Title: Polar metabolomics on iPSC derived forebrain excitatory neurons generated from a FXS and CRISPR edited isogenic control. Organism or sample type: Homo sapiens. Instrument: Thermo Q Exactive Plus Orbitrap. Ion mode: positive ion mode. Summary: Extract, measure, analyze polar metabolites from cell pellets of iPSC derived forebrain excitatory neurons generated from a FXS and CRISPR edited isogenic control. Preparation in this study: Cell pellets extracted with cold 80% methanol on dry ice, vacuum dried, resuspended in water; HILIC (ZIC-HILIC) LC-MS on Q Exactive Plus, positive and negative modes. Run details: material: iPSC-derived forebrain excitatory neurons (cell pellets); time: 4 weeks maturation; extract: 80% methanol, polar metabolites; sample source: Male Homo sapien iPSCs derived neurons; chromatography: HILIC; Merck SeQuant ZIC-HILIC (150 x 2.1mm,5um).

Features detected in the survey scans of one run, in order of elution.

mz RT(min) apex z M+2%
175.127 13.30 1.1e5 - -
254.092 13.30 3.7e4 - -
142.052 13.30 2.6e4 - -
175.045 13.30 2.1e4 - -
130.098 13.33 2.3e5 - -
177.123 13.33 6.6e4 - -
103.956 13.33 5.1e4 - -
235.913 13.33 3.9e4 - -
182.118 13.33 2.1e4 - -
119.093 13.33 2.0e4 - -
194.113 13.33 1.6e4 - -
132.102 13.35 3.6e5 - -
124.041 13.35 1.2e5 - -
175.125 13.35 9.0e4 - -
160.133 13.35 2.5e4 - -
256.890 13.35 2.1e4 - -
277.967 13.35 2.0e4 - -
179.118 13.35 1.9e4 - -
118.082 13.38 6.9e4 - -
212.085 13.38 5.8e4 - -
118.074 13.38 2.6e4 - -
283.165 13.40 3.4e4 - -
71.069 13.40 3.2e4 - -
203.184 13.40 3.0e4 - -
113.060 13.40 1.8e4 - -
165.071 13.40 1.8e4 - -
146.165 13.43 2.6e4 - -
244.902 13.43 2.6e4 - -
229.235 13.43 1.8e4 - -
153.066 13.43 1.6e4 - -
286.237 13.45 3.4e4 - -
138.103 13.45 2.7e4 - -
129.070 13.45 2.6e4 - -
140.069 13.47 2.2e4 - -
203.007 13.50 2.4e5 - -
115.123 13.50 2.1e5 - -
118.091 13.50 6.0e4 - -
259.957 13.50 3.0e4 - -
182.085 13.50 2.8e4 - -
87.045 13.50 2.6e4 - -
